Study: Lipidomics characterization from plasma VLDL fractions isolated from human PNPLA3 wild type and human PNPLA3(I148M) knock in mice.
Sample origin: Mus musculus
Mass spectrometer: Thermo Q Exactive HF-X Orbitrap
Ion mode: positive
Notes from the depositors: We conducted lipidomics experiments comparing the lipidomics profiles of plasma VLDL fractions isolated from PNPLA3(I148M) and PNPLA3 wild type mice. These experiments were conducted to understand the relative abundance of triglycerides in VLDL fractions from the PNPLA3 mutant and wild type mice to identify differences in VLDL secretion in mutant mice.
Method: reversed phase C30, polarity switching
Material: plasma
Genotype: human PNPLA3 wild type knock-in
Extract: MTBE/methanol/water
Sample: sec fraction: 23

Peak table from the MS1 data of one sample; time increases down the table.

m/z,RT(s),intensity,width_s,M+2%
297.1219,766,1.7e5,25,-
249.1707,766,1.4e5,12,-
820.5865,767,4.6e5,8,-
226.1297,767,1.7e5,6,-
420.3316,767,1.6e5,11,-
497.4248,767,1.6e5,21,-
244.1404,767,1.6e5,9,-
210.0986,767,1.5e5,4,-
585.4768,767,1.4e5,6,-
338.2174,767,1.4e5,17,-
393.3327,767,1.3e5,7,-
353.2296,767,1.2e5,7,-
740.5771,768,2.6e5,27,-
785.6840,768,2.0e5,10,-
323.1826,768,1.9e5,42,-
309.2033,768,1.6e5,32,-
656.5248,768,1.4e5,5,-
255.1448,768,1.3e5,10,-
790.6872,769,6.2e5,11,-
211.1805,769,1.8e5,46,-
567.4924,769,1.5e5,26,-
398.7618,770,4.3e5,10,-
259.1401,770,2.1e5,52,-
257.1722,770,1.9e5,12,-
313.1617,770,1.7e5,18,-
781.0528,770,4.3e5,6,-
848.5387,770,3.7e5,11,-
651.5669,770,3.3e5,19,-
466.4047,770,2.2e5,40,-
260.1353,770,1.9e5,43,-
231.1592,770,1.3e5,19,-
705.5903,771,6.2e5,11,-
796.5253,771,4.1e5,8,-
802.6060,771,3.1e5,7,-
758.1812,771,3.0e5,9,-
916.5285,771,2.9e5,11,-
456.7910,771,2.8e5,12,-
363.3103,771,2.4e5,23,-
896.6103,771,2.4e5,5,-
778.0457,771,2.3e5,8,-
294.1549,771,2.2e5,39,-
860.7645,771,2.0e5,14,-
388.2541,771,1.9e5,51,-
753.7210,771,1.9e5,18,-
415.3030,771,1.8e5,30,-
290.2337,771,1.6e5,34,-
353.1929,771,1.3e5,24,-
725.6883,772,3.1e5,16,-
327.1775,772,2.1e5,50,-
679.6352,772,1.7e5,22,-
843.6345,772,1.6e5,5,-
755.6796,772,1.6e5,10,-
289.1621,772,1.5e5,22,-
645.4980,772,1.4e5,24,-
758.4192,773,2.5e5,5,-
758.9449,773,1.9e5,10,-
685.5910,773,1.8e5,7,-
339.3451,773,1.6e5,18,-
722.5277,774,3.5e5,16,-
842.5224,774,3.3e5,9,-
777.5490,774,3.0e5,19,-
455.3774,774,1.9e5,47,-
727.4662,775,5.4e5,18,-
733.5070,775,3.9e5,17,-
469.3932,775,2.3e5,31,-
343.1538,775,2.2e5,47,-
497.4245,775,1.6e5,153,-
228.1457,775,1.4e5,19,-
801.5398,775,1.2e5,10,-
834.6056,776,4.1e5,12,-
330.0311,776,1.4e5,6,-
607.3917,776,1.3e5,12,-
701.4101,777,3.5e5,18,-
699.6404,777,2.3e5,17,-
252.1449,777,2.0e5,35,-
721.6211,778,1.9e5,17,-
721.5077,778,4.6e5,16,-
776.5476,778,4.6e5,18,-
792.5434,778,3.0e5,17,-
737.5097,778,2.2e5,20,-
288.9218,778,1.9e5,17,-
722.5023,778,1.4e5,7,-
567.4918,778,1.3e5,6,-
392.2876,778,1.3e5,6,-
266.1473,778,1.2e5,9,-
790.5764,779,4.2e5,11,-
725.5209,779,2.5e5,16,-
254.1610,779,1.7e5,53,-
689.6434,779,1.7e5,17,-
201.1597,779,1.5e5,19,-
226.9514,780,2.0e5,18,-
252.1810,780,1.7e5,21,-
700.6402,780,1.5e5,18,-
766.5383,781,6.1e5,7,-
736.5072,781,4.1e5,19,-
833.5696,781,2.9e5,17,-
819.5543,781,2.7e5,16,-
323.2188,781,1.5e5,39,-
224.1501,781,1.4e5,95,-
546.2858,781,1.3e5,8,-
